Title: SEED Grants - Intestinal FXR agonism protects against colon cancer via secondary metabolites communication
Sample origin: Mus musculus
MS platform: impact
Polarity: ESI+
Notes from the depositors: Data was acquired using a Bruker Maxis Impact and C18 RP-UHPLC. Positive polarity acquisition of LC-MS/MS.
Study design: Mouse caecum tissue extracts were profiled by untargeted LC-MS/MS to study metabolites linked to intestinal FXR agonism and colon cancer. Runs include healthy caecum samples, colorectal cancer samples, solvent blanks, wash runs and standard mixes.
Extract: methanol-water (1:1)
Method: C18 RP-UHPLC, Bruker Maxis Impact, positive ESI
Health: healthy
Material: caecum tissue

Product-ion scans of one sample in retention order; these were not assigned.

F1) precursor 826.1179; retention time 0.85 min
strong (>30%): 188.0706 622.0294
medium (5-30%): 205.0977 623.0330
weak (<5%): 146.0597 189.0737 206.1018 477.9918 540.0089 624.0263

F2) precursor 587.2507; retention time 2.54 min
strong (>30%): 301.0717
medium (5-30%): 84.0471 132.0781 136.0769 145.1077 153.0501 157.1391 261.1459 300.1546 302.0768 302.1046 331.1456 341.1015 347.1667 362.0969 441.1082 503.3244 558.0133

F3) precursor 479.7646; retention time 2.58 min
strong (>30%): 110.0700 224.1160 229.1557 235.0810 252.1071 295.1717 391.1827 408.2099
medium (5-30%): 112.0844 166.0617 190.0605 277.1401 293.1526 294.1621 304.1459 348.6614 419.2078 420.2173

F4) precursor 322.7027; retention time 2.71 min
strong (>30%): 120.0794 129.1013
medium (5-30%): 84.0814 110.0723 147.0769 154.9994 156.1204 170.0547 173.1283 175.1119 184.0737 191.0756 198.0928 203.0937 205.0771 229.1576 253.0896 289.1739

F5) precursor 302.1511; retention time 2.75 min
strong (>30%): 132.0793 159.0910
medium (5-30%): 83.0556 86.1009 88.1063 130.0655 133.0830 142.0655 143.1156 158.0976 160.0789 160.0932 170.0592 170.9737 187.1071 194.0819 220.9900 285.1208

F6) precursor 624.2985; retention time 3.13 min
strong (>30%): 622.0289
medium (5-30%): 477.9885 540.0057
weak (<5%): 289.9453 331.9546 393.9698 413.9782 415.9720 455.9868 457.9818 475.9946 541.0084 558.0157

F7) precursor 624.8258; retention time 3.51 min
strong (>30%): 622.0286
medium (5-30%): 540.0060 623.0315
weak (<5%): 331.9529 351.9586 393.9714 413.9761 415.9740 455.9873 475.9951 477.9905 541.0102 558.0161

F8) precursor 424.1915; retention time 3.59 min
strong (>30%): 180.1024
medium (5-30%): 86.0994 124.0737 143.0578 143.0881 159.1240 162.0526 184.0690 186.0785 189.0866 203.0739 208.0976 214.0843 221.1100 226.1060 269.0541 277.1235 328.9191

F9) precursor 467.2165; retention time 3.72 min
strong (>30%): 467.2163
medium (5-30%): 110.0724 132.1031 149.0591 156.0752 199.1446 240.1131 249.1009 267.1117 268.1128 380.2096 414.2162
weak (<5%): 120.0803 167.0768 194.0625 239.1163 362.1819 421.2780

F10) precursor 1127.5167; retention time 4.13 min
strong (>30%): 229.1551 274.1027
medium (5-30%): 159.0924 201.0883 230.1570 254.1134 272.1253 316.1842 387.1549 388.1516 573.2239 630.2515 631.2501 669.2508 896.4203 990.9166 1124.5704 1125.5698

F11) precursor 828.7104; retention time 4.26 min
strong (>30%): 229.1546
medium (5-30%): 129.1008 136.0766 137.0791 159.0901 183.0798 201.0855 226.1162 230.1562 254.1120 272.1269 274.1068 275.1076 341.1429 359.1390 387.1496 392.2191 573.2280

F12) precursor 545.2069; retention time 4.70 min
strong (>30%): 393.2075 411.2204 429.2307 447.2415 509.1885 527.1956 543.3264 545.2150
medium (5-30%): 397.3064 415.3191 430.2361 448.2415 465.2511 466.2565 491.1786 493.9982 528.1930 529.1984

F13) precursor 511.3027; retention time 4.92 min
strong (>30%): 511.3023
weak (<5%): 121.0907 159.1158 182.1156 184.0760 192.1464 213.1633 217.1551 225.1609 258.1421 272.2041 302.9543 358.9598 370.1945 435.2143 491.2933 509.2909 509.3464

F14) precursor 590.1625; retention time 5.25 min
strong (>30%): 180.1024 531.1473 590.1609
medium (5-30%): 124.0749 303.1694 344.1738 532.1519 588.1671
weak (<5%): 181.0993 214.1144 281.0607 343.1642 409.1743 468.2505 472.1330 529.1511 530.1468 533.1465

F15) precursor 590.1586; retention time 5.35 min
strong (>30%): 180.1022 531.1472 590.1605
medium (5-30%): 157.1038 253.1912 303.1714 468.2469 532.1526 588.1697
weak (<5%): 124.0739 147.1185 177.1646 181.1069 271.2029 344.1750 386.9619 517.3127 575.3588

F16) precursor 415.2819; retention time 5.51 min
strong (>30%): 415.2847
medium (5-30%): 119.0833 121.1028 130.0886 135.1126 147.1141 163.1150 194.1866 195.1244 201.1600 211.1474 215.1773 264.0874 267.1247 269.1928 357.2699 413.2163 413.2690

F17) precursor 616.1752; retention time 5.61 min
strong (>30%): 557.1637 616.1758
medium (5-30%): 558.1616 614.1777
weak (<5%): 130.0658 173.0815 199.1422 219.2188 460.2339 498.1500 499.1484 543.1421 544.1417 555.1660 556.1738 557.2581 559.1736 580.2468

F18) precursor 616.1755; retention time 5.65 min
strong (>30%): 557.1605 616.1763
medium (5-30%): 558.1646 614.1760
weak (<5%): 125.0053 222.0522 249.0979 413.2301 447.1620 449.2622 467.2698 489.2336 528.6049 555.1724 559.1758 599.2733 613.3180 614.3550

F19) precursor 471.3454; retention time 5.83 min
strong (>30%): 184.0723 285.2394
medium (5-30%): 124.9996 133.1001 147.0860 159.1149 161.1306 173.1333 183.1013 201.1638 203.1418 286.2502 298.2333 344.1159 423.2893 435.3212 453.3367 454.3424

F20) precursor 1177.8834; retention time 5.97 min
strong (>30%): 357.2782
medium (5-30%): 339.2678 358.2816 375.2888 785.5908 786.5941
weak (<5%): 340.2711 359.2849 376.2925 393.2994 767.5808 768.5861 787.5983

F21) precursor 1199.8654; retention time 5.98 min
strong (>30%): 415.2809
medium (5-30%): 413.2661 416.2846 433.2919 434.2950 807.5726 808.5753
weak (<5%): 414.2679 417.2876 809.5784

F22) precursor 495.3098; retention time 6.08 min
strong (>30%): 184.0733 495.3087
weak (<5%): 98.9864 104.1182 125.0019 136.0774 158.0923 173.1309 185.0766 189.1654 292.9542 294.0614 314.9658 382.1205 402.0594 435.1884 451.3169 453.1820

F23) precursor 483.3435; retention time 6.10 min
strong (>30%): 184.0729 299.2573 483.3441
medium (5-30%): 88.0355 155.0099 165.0547 167.9785 173.0209 177.1642 300.2684 307.1203 312.2517 315.9927 423.1843 429.2264
weak (<5%): 124.9979 171.1129 251.1820

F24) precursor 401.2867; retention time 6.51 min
strong (>30%): 296.2948 401.2853
medium (5-30%): 115.9673 117.9605 190.9909 247.9300 297.2951
weak (<5%): 77.0425 93.0699 116.0017 129.0152 159.9003 268.9663 298.3024 307.8171 324.7971 355.9561 397.9662

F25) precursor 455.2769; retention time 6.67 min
strong (>30%): 98.9826 155.0103
medium (5-30%): 107.0876 119.0860 145.1019 149.0949 155.0358 156.0136 161.1316 173.0211 185.1308 187.1471 199.1453 213.1578 391.3036 437.3018 453.3130
weak (<5%): 137.0922

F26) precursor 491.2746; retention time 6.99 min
strong (>30%): 176.9928 195.0037 251.0289 491.2690
medium (5-30%): 115.0360 116.9883 159.0029 183.0001 201.1689 235.0501 248.0201 252.0358 309.0493 329.9686 379.0316 399.2262 417.2355 452.2192

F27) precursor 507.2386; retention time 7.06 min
strong (>30%): 172.9510 190.9607 451.2130 469.2136
medium (5-30%): 136.9322 165.0403 184.0733 228.9749 246.9879 304.0688 326.8841 339.2859 415.1990 433.2056 452.2163 461.2558 505.3883 507.2378

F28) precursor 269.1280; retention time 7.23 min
strong (>30%): 194.0828 201.0914 202.1005 208.0991 209.1080 210.1100 218.1159 239.1170
medium (5-30%): 118.0619 181.0819 186.0678 187.0760 188.0872 195.0884 200.0916 203.1046 213.0937 216.1201

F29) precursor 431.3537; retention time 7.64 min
strong (>30%): 151.0750
medium (5-30%): 123.0811 152.0789 165.0936 197.9841
weak (<5%): 83.0847 136.9264 203.1060 213.0252 280.1211 305.8133 325.7925 333.7955 335.7694 360.7580 380.2632 407.7231 415.2689

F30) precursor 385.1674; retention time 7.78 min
strong (>30%): 140.9839 153.9930 166.9991 189.0066 191.0000 209.0074
medium (5-30%): 149.0097 152.9959 154.9997 163.0040 168.0048 170.9953 174.9919 182.9952 186.9908 192.9971 205.0205 211.0247

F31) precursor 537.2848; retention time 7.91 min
strong (>30%): 509.2863 537.2866
medium (5-30%): 145.0831 173.0761 421.2565 435.2525 436.2656 437.2691 449.2328 449.2596 463.2441 508.2488 510.2917 511.2889 521.2560 522.2616 523.2729
weak (<5%): 177.0224

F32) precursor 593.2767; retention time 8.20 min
strong (>30%): 593.2742
medium (5-30%): 461.2339 462.2346 492.2376 533.2571 534.2605 564.2286 591.4471
weak (<5%): 147.1198 148.1179 339.2876 377.2048 460.2289 473.2456 474.2322 505.2232 533.3839 565.2753

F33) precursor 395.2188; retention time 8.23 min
strong (>30%): 157.0160 170.9953 173.0097 174.9890 181.0509 189.0062 191.0166
medium (5-30%): 116.9733 132.9946 148.9603 156.9781 176.9834 177.0051 185.0122 191.0009 195.0669 203.0189 367.1980

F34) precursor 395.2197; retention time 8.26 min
strong (>30%): 174.9893 185.0106 189.0046
medium (5-30%): 116.9832 130.9993 148.9597 149.0111 156.9797 170.9948 173.0101 176.9844 177.0038 179.0016 181.0499 187.0252 191.0014 203.0224 213.0411

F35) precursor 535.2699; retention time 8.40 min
strong (>30%): 535.2727
medium (5-30%): 128.0067 184.0751 208.9421 214.9047 251.0621 330.2123 350.7192 355.0652 405.1962 435.2583 447.2258 449.2305 468.3327 500.3392 500.6808 507.2716 527.0847

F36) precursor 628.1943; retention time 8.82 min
strong (>30%): 223.0631 285.0086 299.0616 355.0702
medium (5-30%): 167.0549 225.0430 266.9993 281.0511 286.0107 287.0022 300.0635 303.0193 341.0181 356.0680 357.0694 359.0283 361.0269 371.1012

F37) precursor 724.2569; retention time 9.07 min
strong (>30%): 683.2326 684.2344 685.2303
medium (5-30%): 415.1160 667.1949 686.2321
weak (<5%): 190.9033 217.0829 235.9718 301.1712 302.8218 399.0736 417.1064 549.2249 605.2852 627.1699 668.3160 701.2389

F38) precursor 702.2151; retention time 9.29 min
strong (>30%): 223.0666 225.0443 299.0598 355.0687 359.0283 429.0862
medium (5-30%): 167.0558 224.0642 281.0475 285.0099 300.0603 303.0211 341.0195 356.0718 357.0700 360.0324 371.0989 373.0784

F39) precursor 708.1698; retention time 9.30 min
strong (>30%): 708.1668
medium (5-30%): 223.0656 224.0655 225.0443 286.8281 299.0840 301.0544 302.0570 303.0175 341.0475 356.0720 357.0669 358.0688 359.0406 360.0280 361.0275 430.1013 560.2158

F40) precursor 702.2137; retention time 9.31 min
strong (>30%): 223.0634 285.0116 299.0623 355.0685 356.0707 359.0277 371.0992
medium (5-30%): 167.0535 224.0648 225.0407 281.0485 286.0112 300.0615 341.0141 357.0694 360.0313 372.1027 429.0867

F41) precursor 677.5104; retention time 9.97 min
strong (>30%): 677.5099
medium (5-30%): 128.0282 175.0336 190.9037 229.0215 240.8950 284.8195 308.2597 343.7713 352.8026 354.3422 365.1435 435.2859 436.2899 590.4750 595.5782 629.0902 659.4876

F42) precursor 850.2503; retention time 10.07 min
strong (>30%): 299.0619 355.0699 356.0686 359.0290 371.0995
medium (5-30%): 223.0629 225.0454 266.9964 281.0509 285.0090 300.0584 341.0161 357.0656 361.0262 372.1014 373.0826 429.0892 430.0841

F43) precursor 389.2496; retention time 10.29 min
strong (>30%): 387.2411 387.2654 389.2491
medium (5-30%): 116.9699 117.9567 133.9809 145.0657 163.0335 165.1694 180.0612 185.9851 191.0860 221.1604 273.1828 283.1217 331.1958 338.9491 387.3374

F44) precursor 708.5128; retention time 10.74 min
strong (>30%): 495.2645 551.3288 552.3299 607.3902 663.4554 706.4780 706.8158
medium (5-30%): 439.2000 496.2698 496.3227 497.2722 608.3887 609.3914 664.4532 665.4584 706.1472
weak (<5%): 383.1471 447.2919

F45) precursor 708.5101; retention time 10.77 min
strong (>30%): 495.2644 551.3270 607.3896 608.3895 663.4537
medium (5-30%): 383.1424 439.1998 440.2041 496.2692 497.2717 552.3306 553.3265 609.4028 664.4537 665.4598 706.1514 706.4778 706.8157

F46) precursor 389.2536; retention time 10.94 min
strong (>30%): 387.2364 389.2511
medium (5-30%): 184.8862 198.0233 210.0113 217.0575 255.1707 301.1746 387.3332
weak (<5%): 152.9950

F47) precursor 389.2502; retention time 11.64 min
strong (>30%): 389.2506
medium (5-30%): 161.0159 161.0718 188.0255 240.9949 273.1849 387.2332 387.2720
weak (<5%): 286.1389 287.1454 332.2638

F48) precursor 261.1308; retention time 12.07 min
strong (>30%): 261.1312
medium (5-30%): 145.0752 148.0820 150.0811 151.0868 161.0835 164.1070 165.0836 172.0846 172.1194 179.1046 189.0908 196.0103 203.1244 204.1138 217.1055 217.1679 219.0918

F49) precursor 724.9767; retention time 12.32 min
strong (>30%): 701.9605 703.9589
medium (5-30%): 582.0176 602.0191 681.9573 683.9507 685.9481 702.9637 711.9521
weak (<5%): 560.9975 617.9400 637.9481 663.9465 682.9516 704.9617 713.9626 714.9672 724.9847

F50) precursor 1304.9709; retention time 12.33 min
strong (>30%): 701.9625 703.9632
medium (5-30%): 683.9464 685.9467 702.9619 711.9523 1304.9762
weak (<5%): 248.9020 582.0140 603.0358 622.0380 681.9559 684.9572 702.0963 704.9644 712.9623 713.9526

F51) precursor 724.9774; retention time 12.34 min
strong (>30%): 701.9618 703.9601
medium (5-30%): 582.0170 602.0287 681.9535 683.9547 685.9464 702.9655 711.9561 713.9543
weak (<5%): 560.9983 622.0355 637.9487 663.9446 677.9585 684.9523 704.9601 712.9637
